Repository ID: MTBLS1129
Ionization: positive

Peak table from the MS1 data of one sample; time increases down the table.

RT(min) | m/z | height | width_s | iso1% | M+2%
7.03 | 538.243 | 4.3e3 | 3 | 31 | 50
7.04 | 237.222 | 7.6e3 | 3 | - | -
7.04 | 432.784 | 3.5e3 | 2 | 59 | -
7.04 | 311.257 | 1.3e4 | 3 | 21 | -
7.04 | 413.221 | 9.4e3 | 3 | 22 | 12
7.04 | 329.269 | 7.6e3 | 3 | - | -
7.04 | 237.219 | 7.5e3 | 4 | - | -
7.04 | 184.112 | 5.8e3 | 3 | 19 | -
7.04 | 522.316 | 4.7e3 | 3 | 66 | -
7.04 | 709.485 | 3.5e3 | 2 | - | -
7.05 | 556.443 | 4.1e3 | 4 | 31 | -
7.05 | 445.793 | 3.5e3 | 3 | 57 | -
7.05 | 258.130 | 3.0e3 | 10 | - | -
7.05 | 562.328 | 8.5e3 | 3 | 35 | 17
7.05 | 631.327 | 4.3e3 | 3 | 29 | -
7.05 | 475.280 | 3.3e3 | 7 | - | -
7.06 | 290.669 | 1.2e4 | 4 | 29 | -
7.06 | 524.785 | 1.2e4 | 2 | - | -
7.06 | 562.323 | 8.9e3 | 3 | 34 | 17
7.06 | 506.359 | 8.6e3 | 4 | 28 | -
7.06 | 323.639 | 8.1e3 | 3 | 32 | -
7.06 | 625.312 | 7.3e3 | 3 | - | -
7.06 | 543.345 | 6.4e3 | 3 | 68 | -
7.06 | 592.345 | 4.9e3 | 4 | 41 | 22
7.06 | 332.625 | 3.2e3 | 3 | - | -
7.06 | 487.276 | 8.1e3 | 3 | - | -
7.06 | 626.300 | 4.0e3 | 3 | - | -
7.06 | 412.780 | 3.9e3 | 3 | - | -
7.06 | 294.187 | 3.1e3 | 3 | 44 | -
7.07 | 735.417 | 9.7e3 | 3 | 44 | 11
7.07 | 315.651 | 3.2e3 | 4 | - | -
7.07 | 512.417 | 5.1e3 | 4 | 30 | -
7.07 | 736.417 | 3.8e3 | 3 | 27 | -
7.08 | 468.388 | 4.1e3 | 3 | - | -
7.09 | 355.282 | 1.3e4 | 4 | 25 | -
7.09 | 442.388 | 3.0e3 | 3 | - | -
7.10 | 400.272 | 3.8e3 | 2 | - | -
7.10 | 429.317 | 3.8e3 | 3 | - | -
7.10 | 232.890 | 3.1e3 | 13 | - | -
7.11 | 412.777 | 4.1e3 | 65 | 38 | -
7.11 | 371.765 | 3.5e3 | 39 | 53 | -
7.11 | 398.767 | 3.1e3 | 3 | - | -
7.11 | 225.911 | 7.6e3 | 50 | - | -
7.11 | 297.240 | 4.4e3 | 5 | - | -
7.12 | 341.266 | 5.4e3 | 3 | 16 | -
7.13 | 530.321 | 4.8e3 | 3 | - | -
7.14 | 197.172 | 1.5e4 | 292 | - | -
7.14 | 487.237 | 1.8e4 | 3 | 28 | -
7.14 | 280.095 | 3.4e3 | 4 | - | -
7.14 | 344.261 | 3.2e3 | 7 | - | -
7.15 | 221.120 | 2.2e4 | 3 | 4 | -
7.15 | 441.238 | 1.0e4 | 4 | 27 | 12
7.15 | 367.200 | 1.0e4 | 2 | 21 | -
7.15 | 572.369 | 1.0e4 | 4 | 33 | -
7.15 | 385.253 | 8.8e3 | 3 | 52 | -
7.15 | 294.671 | 7.0e3 | 4 | 42 | -
7.15 | 603.532 | 5.6e3 | 40 | - | -
7.15 | 185.115 | 5.1e3 | 65 | - | -
7.15 | 385.750 | 4.9e3 | 3 | - | -
7.15 | 515.146 | 4.1e3 | 3 | - | -
7.15 | 504.225 | 3.9e3 | 3 | 29 | -
7.15 | 425.477 | 3.7e3 | 2 | - | -
7.15 | 340.254 | 3.2e3 | 3 | 69 | -
7.15 | 458.801 | 3.2e3 | 3 | - | -
7.15 | 634.340 | 2.8e3 | 4 | 36 | -
7.15 | 219.210 | 2.0e4 | 3 | 16 | -
7.15 | 348.242 | 1.9e4 | 3 | 38 | -
7.15 | 397.243 | 1.3e4 | 3 | 32 | 25
7.15 | 334.204 | 1.0e4 | 3 | 17 | -
7.15 | 204.625 | 8.3e3 | 4 | 25 | -
7.15 | 497.173 | 8.2e3 | 4 | - | -
7.15 | 481.200 | 7.7e3 | 4 | 31 | 14
7.15 | 193.117 | 7.7e3 | 4 | 21 | -
7.15 | 255.232 | 6.7e3 | 4 | - | -
7.15 | 563.901 | 3.2e3 | 4 | 69 | -
7.15 | 498.189 | 3.0e3 | 3 | - | -
7.15 | 535.395 | 2.9e3 | 4 | 54 | -
7.16 | 430.210 | 1.3e4 | 4 | 19 | -
7.16 | 293.177 | 7.6e3 | 4 | 20 | 39
7.16 | 238.222 | 7.5e3 | 4 | - | -
7.16 | 513.143 | 4.1e3 | 3 | - | -
7.16 | 176.121 | 3.7e3 | 5 | 34 | -
7.16 | 435.199 | 3.6e3 | 4 | - | -
7.16 | 450.315 | 4.8e3 | 2 | 28 | -
7.16 | 400.304 | 3.8e3 | 3 | - | -
7.17 | 437.194 | 4.3e3 | 7 | - | -
7.17 | 125.083 | 6.2e3 | 9 | - | -
7.17 | 790.554 | 3.6e3 | 14 | - | -
7.18 | 166.104 | 2.9e3 | 8 | - | -
7.18 | 273.914 | 3.3e3 | 5 | - | -
7.19 | 428.335 | 5.5e3 | 22 | - | -
7.19 | 239.966 | 3.8e3 | 2 | - | -
7.19 | 504.344 | 3.1e3 | 7 | - | -
7.20 | 217.107 | 5.2e3 | 4 | - | -
7.20 | 400.273 | 3.6e3 | 4 | - | -
7.20 | 371.766 | 3.4e3 | 26 | - | -
7.20 | 217.104 | 5.9e3 | 6 | - | -
7.20 | 229.140 | 4.2e3 | 82 | - | -
7.20 | 726.552 | 3.4e3 | 10 | - | -
7.21 | 325.199 | 7.0e3 | 3 | 36 | 33
7.21 | 409.164 | 5.3e3 | 3 | 24 | -
7.21 | 669.424 | 4.4e3 | 3 | 35 | -
7.21 | 471.136 | 4.2e3 | 3 | - | -
7.21 | 359.150 | 1.3e4 | 3 | 26 | -
7.21 | 285.221 | 8.1e3 | 3 | 21 | -
7.21 | 347.194 | 3.8e3 | 3 | - | -
7.21 | 806.570 | 3.1e3 | 4 | - | -
7.22 | 526.314 | 6.6e3 | 10 | 28 | -
7.22 | 427.307 | 4.4e3 | 2 | - | -
7.22 | 252.643 | 3.8e3 | 4 | - | -
7.22 | 705.581 | 3.5e3 | 10 | - | -
7.22 | 300.288 | 3.4e3 | 3 | - | -
7.22 | 751.393 | 1.4e4 | 3 | 39 | 18
7.23 | 197.120 | 1.8e4 | 1 | 23 | -
7.23 | 355.283 | 1.6e4 | 3 | - | -
7.23 | 456.227 | 3.6e3 | 3 | - | -
7.23 | 353.265 | 3.2e3 | 3 | - | -
7.24 | 439.236 | 2.0e4 | 3 | 22 | -
7.24 | 245.224 | 1.2e4 | 3 | 21 | -
7.24 | 377.266 | 9.1e3 | 3 | 28 | -
7.24 | 423.259 | 5.6e3 | 3 | 38 | -
7.24 | 189.131 | 3.8e3 | 2 | 38 | -
7.24 | 206.107 | 3.5e3 | 4 | - | -
7.24 | 744.579 | 3.2e3 | 4 | - | -
7.25 | 508.376 | 1.1e4 | 4 | 26 | -
7.25 | 125.083 | 6.4e3 | 5 | - | -
7.25 | 733.401 | 4.6e3 | 3 | 49 | -
7.25 | 386.257 | 3.8e3 | 3 | 44 | -
7.25 | 388.392 | 5.8e3 | 4 | 30 | -
7.25 | 269.227 | 4.4e3 | 3 | - | -
7.25 | 239.962 | 2.9e3 | 1 | - | -
7.26 | 463.236 | 2.1e4 | 3 | 24 | -
7.26 | 287.236 | 1.4e4 | 3 | 20 | -
7.26 | 510.391 | 1.4e4 | 3 | 26 | -
7.26 | 343.194 | 9.8e3 | 3 | 20 | -
7.26 | 427.302 | 4.8e3 | 9 | - | -
7.26 | 229.142 | 4.3e3 | 3 | - | -
7.26 | 417.235 | 4.2e3 | 3 | - | -
7.26 | 480.225 | 4.2e3 | 3 | - | -
7.26 | 398.761 | 4.0e3 | 44 | - | -
7.26 | 201.130 | 3.7e3 | 4 | - | -
7.26 | 447.259 | 3.5e3 | 4 | 35 | -
7.26 | 486.109 | 6.2e3 | 3 | - | -
7.26 | 437.193 | 4.9e3 | 21 | - | -
7.27 | 485.112 | 1.8e4 | 3 | 39 | 25
7.27 | 445.121 | 4.2e3 | 3 | 39 | -
7.28 | 282.277 | 4.1e3 | 3 | - | -
7.28 | 399.769 | 8.5e3 | 68 | - | -
7.28 | 447.137 | 3.7e3 | 3 | - | -
7.28 | 790.563 | 3.4e3 | 3 | - | -
7.28 | 166.106 | 3.0e3 | 6 | - | -
7.29 | 335.151 | 1.8e4 | 7 | 19 | 37
7.29 | 197.172 | 1.6e4 | 3 | - | -
7.29 | 301.200 | 6.7e3 | 3 | 31 | -
7.29 | 261.223 | 6.5e3 | 2 | - | -
7.29 | 385.165 | 5.3e3 | 3 | - | -
7.30 | 235.206 | 3.3e3 | 5 | - | -
7.30 | 751.410 | 6.8e3 | 3 | - | -
7.31 | 229.142 | 4.0e3 | 3 | - | -
7.31 | 492.345 | 1.4e4 | 4 | - | -
7.33 | 393.230 | 1.5e4 | 3 | - | -
7.33 | 411.204 | 1.1e4 | 3 | 23 | -
7.33 | 523.190 | 7.4e3 | 4 | - | -
7.33 | 265.253 | 6.7e3 | 3 | 20 | -
7.33 | 161.133 | 3.5e3 | 3 | - | -
7.33 | 190.129 | 3.3e3 | 3 | - | -
7.33 | 423.259 | 2.2e4 | 3 | 33 | 18
7.33 | 456.225 | 1.9e4 | 3 | 19 | -
7.33 | 189.131 | 1.4e4 | 3 | 35 | -
7.33 | 366.270 | 1.3e4 | 3 | 53 | -
7.33 | 206.107 | 1.2e4 | 3 | 27 | -
7.33 | 551.396 | 1.0e4 | 2 | 67 | -
7.33 | 360.220 | 8.5e3 | 3 | - | -
7.33 | 507.217 | 7.8e3 | 4 | 31 | -
7.33 | 539.161 | 7.5e3 | 4 | 46 | 59
7.33 | 383.245 | 6.2e3 | 2 | 51 | -
7.33 | 461.217 | 6.0e3 | 3 | 27 | -
7.33 | 207.103 | 5.2e3 | 3 | 30 | -
7.33 | 399.265 | 4.6e3 | 3 | - | -
7.33 | 479.193 | 4.4e3 | 3 | 22 | 40
7.33 | 524.206 | 3.8e3 | 4 | - | -
7.33 | 281.247 | 3.7e3 | 3 | - | -
7.33 | 384.244 | 3.4e3 | 1 | 45 | -
7.33 | 589.914 | 3.1e3 | 4 | 89 | -
7.33 | 365.200 | 3.1e3 | 3 | - | -
7.33 | 131.000 | 2.8e3 | 3 | - | -
7.34 | 671.453 | 7.2e3 | 3 | 39 | -
7.34 | 576.905 | 6.4e3 | 4 | 28 | -
7.34 | 548.404 | 4.8e3 | 4 | 64 | -
7.34 | 303.661 | 3.4e3 | 4 | 33 | -
7.34 | 534.390 | 3.4e3 | 20 | - | -
7.34 | 175.147 | 3.0e3 | 3 | - | -
7.35 | 405.300 | 2.2e4 | 2 | 29 | -
7.35 | 340.394 | 9.7e3 | 3 | 27 | -
7.35 | 261.223 | 5.4e3 | 3 | - | -
7.35 | 394.235 | 3.3e3 | 3 | - | -
7.35 | 323.193 | 2.8e3 | 4 | - | -
7.35 | 222.125 | 3.9e3 | 4 | 24 | -
7.36 | 280.095 | 3.5e3 | 2 | - | -
7.36 | 508.435 | 3.0e3 | 3 | - | -
7.36 | 733.554 | 2.9e3 | 13 | - | -
7.36 | 326.304 | 4.5e3 | 5 | - | -
7.37 | 744.573 | 3.7e3 | 3 | - | -
7.37 | 344.260 | 5.5e3 | 3 | 22 | -
7.38 | 280.098 | 3.1e3 | 2 | - | -
7.38 | 299.258 | 1.1e4 | 3 | 19 | -
7.38 | 401.221 | 4.2e3 | 3 | 33 | -
7.38 | 398.761 | 2.8e3 | 17 | - | -
7.39 | 184.985 | 1.1e4 | 60 | 9 | -
7.39 | 143.959 | 7.3e3 | 16 | - | -
7.39 | 337.105 | 3.5e3 | 16 | - | -
7.39 | 201.975 | 3.9e3 | 70 | - | -
7.39 | 167.986 | 3.1e3 | 36 | - | -
7.40 | 406.267 | 4.7e3 | 4 | - | -
7.40 | 516.384 | 3.3e3 | 27 | 38 | -
7.40 | 217.104 | 6.7e3 | 4 | - | -
7.40 | 428.335 | 6.3e3 | 5 | 24 | -
7.40 | 166.108 | 3.5e3 | 4 | - | -
7.41 | 472.363 | 4.8e3 | 32 | 39 | -
7.41 | 186.981 | 4.4e3 | 61 | - | -
7.41 | 751.390 | 4.1e3 | 2 | - | -
7.41 | 504.344 | 3.3e3 | 19 | - | -
7.41 | 148.087 | 3.0e3 | 60 | - | -
7.43 | 333.238 | 4.7e3 | 3 | 32 | -
7.43 | 344.170 | 3.3e3 | 3 | - | -
7.43 | 328.161 | 3.0e3 | 3 | - | -
7.44 | 369.186 | 1.3e4 | 3 | 21 | -
7.44 | 308.189 | 1.1e4 | 3 | 17 | -
7.44 | 326.163 | 6.6e3 | 3 | - | -
7.46 | 850.553 | 3.5e3 | 3 | 39 | -
7.46 | 441.197 | 3.0e3 | 3 | - | -
7.46 | 351.218 | 1.7e4 | 3 | 33 | 15
7.46 | 435.181 | 1.0e4 | 3 | 24 | -
7.46 | 293.225 | 6.3e3 | 3 | 23 | -
7.46 | 182.962 | 4.4e3 | 97 | - | -
7.46 | 383.164 | 3.5e3 | 1 | 26 | -
7.46 | 717.415 | 3.5e3 | 2 | 52 | -
7.46 | 766.569 | 3.4e3 | 3 | - | -
7.46 | 389.179 | 3.4e3 | 2 | - | -
7.46 | 452.171 | 3.0e3 | 3 | - | -
7.47 | 768.574 | 5.6e3 | 4 | 37 | -
7.47 | 453.159 | 3.5e3 | 3 | 29 | -
7.47 | 804.547 | 3.1e3 | 4 | - | -
7.47 | 419.203 | 2.9e3 | 3 | - | -
7.47 | 218.151 | 3.2e3 | 5 | - | -
7.48 | 354.283 | 4.5e3 | 52 | - | -
7.48 | 133.063 | 4.4e3 | 119 | - | -
7.48 | 280.095 | 3.6e3 | 17 | - | -
7.48 | 305.247 | 1.9e4 | 4 | 20 | -
7.48 | 744.577 | 5.3e3 | 5 | - | -
7.48 | 229.143 | 4.9e3 | 4 | - | -
7.48 | 149.081 | 4.9e3 | 62 | - | -
7.48 | 166.103 | 3.8e3 | 9 | - | -
7.49 | 679.417 | 4.8e3 | 3 | 41 | -
7.49 | 217.104 | 6.2e3 | 4 | - | -
7.49 | 378.298 | 5.4e3 | 8 | - | -
7.49 | 166.107 | 3.6e3 | 6 | - | -
7.49 | 191.119 | 3.2e3 | 4 | - | -
7.50 | 325.271 | 8.5e3 | 4 | 19 | -
7.50 | 251.237 | 4.8e3 | 4 | - | -
7.50 | 460.269 | 3.5e3 | 26 | - | -
7.50 | 343.285 | 1.2e4 | 6 | 13 | -
7.51 | 332.335 | 1.4e4 | 2 | - | -
7.51 | 321.212 | 1.4e4 | 3 | - | -
7.51 | 310.310 | 7.3e3 | 6 | - | -
7.51 | 167.991 | 5.1e3 | 2 | - | -
7.51 | 100.112 | 3.5e3 | 2 | - | -
7.52 | 256.263 | 1.6e4 | 4 | 19 | -
7.52 | 427.284 | 1.4e4 | 2 | - | -
7.53 | 403.282 | 8.9e3 | 4 | 22 | -
7.54 | 381.300 | 1.4e4 | 3 | 22 | -
7.54 | 628.542 | 3.7e3 | 3 | - | -
7.54 | 796.517 | 3.7e3 | 6 | - | -
7.54 | 289.250 | 3.6e3 | 4 | - | -
7.54 | 465.257 | 3.4e3 | 4 | - | -
7.54 | 255.232 | 2.0e4 | 3 | - | -
7.54 | 318.228 | 1.8e4 | 3 | 28 | 16
7.54 | 293.179 | 1.7e4 | 3 | 16 | -
7.54 | 299.195 | 7.0e3 | 3 | - | -
7.54 | 336.237 | 6.2e3 | 3 | - | -
7.54 | 385.347 | 5.6e3 | 3 | - | -
7.54 | 163.148 | 4.4e3 | 6 | - | -
7.54 | 655.347 | 4.3e3 | 2 | - | -
7.54 | 339.183 | 3.7e3 | 3 | - | -
7.54 | 359.241 | 3.7e3 | 17 | - | -
7.54 | 350.179 | 3.4e3 | 2 | - | -
7.54 | 210.127 | 2.8e3 | 3 | - | -
7.55 | 149.131 | 4.4e3 | 3 | - | -
7.55 | 238.222 | 2.2e4 | 4 | 10 | -
7.56 | 735.670 | 1.8e4 | 2 | - | -
7.56 | 368.198 | 1.2e4 | 3 | 47 | -
7.56 | 714.737 | 8.0e3 | 2 | - | -
7.56 | 473.416 | 4.1e3 | 2 | - | -
7.56 | 529.256 | 3.8e3 | 3 | - | -
7.56 | 378.184 | 3.5e3 | 3 | 43 | -
7.56 | 721.189 | 1.2e4 | 2 | - | -
7.56 | 455.180 | 1.2e4 | 3 | 23 | -
7.56 | 377.186 | 7.9e3 | 3 | 45 | -
7.56 | 159.076 | 7.4e3 | 3 | - | -
7.56 | 804.399 | 6.3e3 | 3 | 48 | -
7.56 | 753.356 | 5.4e3 | 3 | - | -
7.56 | 703.449 | 4.0e3 | 3 | - | -
7.56 | 325.138 | 3.9e3 | 3 | - | -
7.56 | 787.409 | 3.4e3 | 3 | 43 | -
7.56 | 360.209 | 3.2e3 | 3 | 56 | -
7.57 | 637.375 | 3.7e3 | 3 | 36 | -
7.58 | 411.181 | 1.2e4 | 5 | 23 | -
7.58 | 623.315 | 4.9e3 | 15 | - | -
7.58 | 118.065 | 1.9e4 | 206 | - | -
7.58 | 733.381 | 1.5e4 | 2 | 42 | -
7.58 | 484.436 | 1.3e4 | 2 | 28 | -
7.58 | 876.569 | 8.9e3 | 5 | 43 | -
7.58 | 259.170 | 7.5e3 | 2 | - | -
7.58 | 128.061 | 5.4e3 | 3 | - | -
7.58 | 755.369 | 5.1e3 | 3 | 43 | 105
7.58 | 796.583 | 4.9e3 | 3 | - | -
7.58 | 700.531 | 4.4e3 | 9 | 41 | -
7.58 | 606.549 | 4.2e3 | 4 | - | -
7.58 | 429.154 | 4.2e3 | 7 | 26 | 35
7.58 | 223.167 | 4.2e3 | 1 | - | -
7.58 | 115.053 | 4.1e3 | 3 | - | -
7.58 | 358.165 | 4.1e3 | 3 | - | -
7.58 | 131.085 | 3.6e3 | 3 | - | -
7.58 | 702.547 | 2.9e3 | 5 | - | -
7.59 | 782.851 | 2.1e4 | 3 | - | -
7.59 | 669.417 | 2.1e4 | 4 | 35 | 10
7.59 | 235.169 | 1.7e4 | 3 | - | -
7.59 | 766.569 | 1.6e4 | 3 | 26 | -
7.59 | 687.389 | 1.5e4 | 3 | 41 | 43
7.59 | 510.452 | 1.4e4 | 3 | 31 | -
7.59 | 627.533 | 1.2e4 | 50 | 41 | 29
7.59 | 605.550 | 1.1e4 | 55 | 38 | -
7.59 | 802.534 | 1.1e4 | 3 | - | -
7.59 | 359.165 | 8.1e3 | 3 | - | -
7.59 | 417.199 | 7.9e3 | 4 | 18 | -
7.59 | 675.432 | 7.8e3 | 3 | 39 | -
7.59 | 848.541 | 7.5e3 | 6 | - | -
7.59 | 805.552 | 6.9e3 | 3 | - | -
7.59 | 245.227 | 5.1e3 | 3 | - | -
7.59 | 700.524 | 4.6e3 | 7 | 39 | -
7.59 | 203.179 | 4.5e3 | 3 | - | -
7.59 | 135.116 | 4.4e3 | 6 | - | -
7.59 | 728.523 | 4.3e3 | 4 | - | -
7.59 | 177.163 | 4.1e3 | 5 | - | -
7.59 | 601.518 | 3.8e3 | 36 | 43 | -
7.59 | 343.788 | 3.4e3 | 28 | - | -
7.59 | 171.115 | 3.2e3 | 2 | - | -
7.59 | 209.153 | 3.1e3 | 3 | - | -
7.59 | 789.621 | 1.2e4 | 47 | - | -
7.59 | 603.535 | 1.1e4 | 34 | 37 | -
7.59 | 813.683 | 1.1e4 | 38 | 43 | 22
7.59 | 207.136 | 8.5e3 | 3 | - | -
7.59 | 365.170 | 6.5e3 | 3 | - | -
7.59 | 790.561 | 5.7e3 | 5 | - | -
7.59 | 583.323 | 4.2e3 | 13 | 34 | -
7.59 | 249.185 | 3.9e3 | 3 | - | -
7.59 | 121.100 | 3.8e3 | 5 | - | -
7.59 | 485.187 | 3.3e3 | 4 | - | -
7.59 | 191.180 | 3.2e3 | 3 | - | -
7.59 | 91.054 | 3.1e3 | 3 | - | -
7.59 | 793.548 | 3.0e3 | 5 | - | -
7.60 | 734.565 | 3.2e3 | 7 | - | -
7.60 | 747.595 | 5.2e3 | 3 | - | -
7.61 | 218.151 | 3.4e3 | 32 | - | -
7.61 | 657.496 | 3.0e3 | 3 | 53 | -
7.61 | 673.471 | 4.8e3 | 3 | 40 | -
7.61 | 657.491 | 3.0e3 | 3 | 54 | -
7.62 | 255.232 | 4.4e3 | 3 | - | -
7.62 | 633.520 | 4.1e3 | 4 | 43 | -
7.62 | 239.237 | 3.7e3 | 3 | - | -
7.62 | 425.285 | 8.8e3 | 3 | - | -
7.62 | 415.237 | 8.8e3 | 3 | 25 | -
7.62 | 283.282 | 4.4e3 | 5 | - | -
7.62 | 239.234 | 3.9e3 | 3 | - | -
7.62 | 205.633 | 3.5e3 | 3 | 31 | -
7.63 | 185.117 | 6.0e3 | 3 | - | -
7.63 | 217.104 | 5.4e3 | 7 | - | -
7.63 | 713.436 | 3.8e3 | 3 | - | -
7.65 | 149.081 | 4.5e3 | 4 | - | -
7.65 | 280.098 | 3.6e3 | 5 | - | -
7.65 | 407.313 | 3.2e3 | 1 | - | -
7.66 | 369.208 | 2.3e4 | 3 | 19 | -
7.66 | 353.234 | 4.1e3 | 2 | - | -
7.66 | 247.167 | 3.8e3 | 4 | - | -
7.67 | 437.194 | 8.7e3 | 21 | - | -
7.67 | 443.215 | 5.1e3 | 3 | - | -
7.68 | 343.285 | 6.6e3 | 8 | - | -
7.68 | 747.595 | 5.2e3 | 7 | - | -
7.68 | 689.401 | 4.1e3 | 2 | 35 | -
7.68 | 790.555 | 6.2e3 | 27 | 29 | -
7.68 | 161.132 | 5.9e3 | 3 | - | -
7.68 | 747.603 | 5.8e3 | 20 | - | -
7.68 | 700.525 | 4.4e3 | 18 | - | -
7.68 | 797.518 | 3.9e3 | 3 | - | -
7.69 | 835.663 | 2.1e4 | 3 | 44 | 20
7.69 | 802.535 | 2.1e4 | 3 | - | -
7.69 | 723.495 | 1.5e4 | 3 | - | -
7.69 | 848.540 | 1.4e4 | 3 | 36 | -
7.69 | 808.873 | 1.1e4 | 2 | - | -
7.69 | 824.554 | 1.1e4 | 3 | 25 | 15
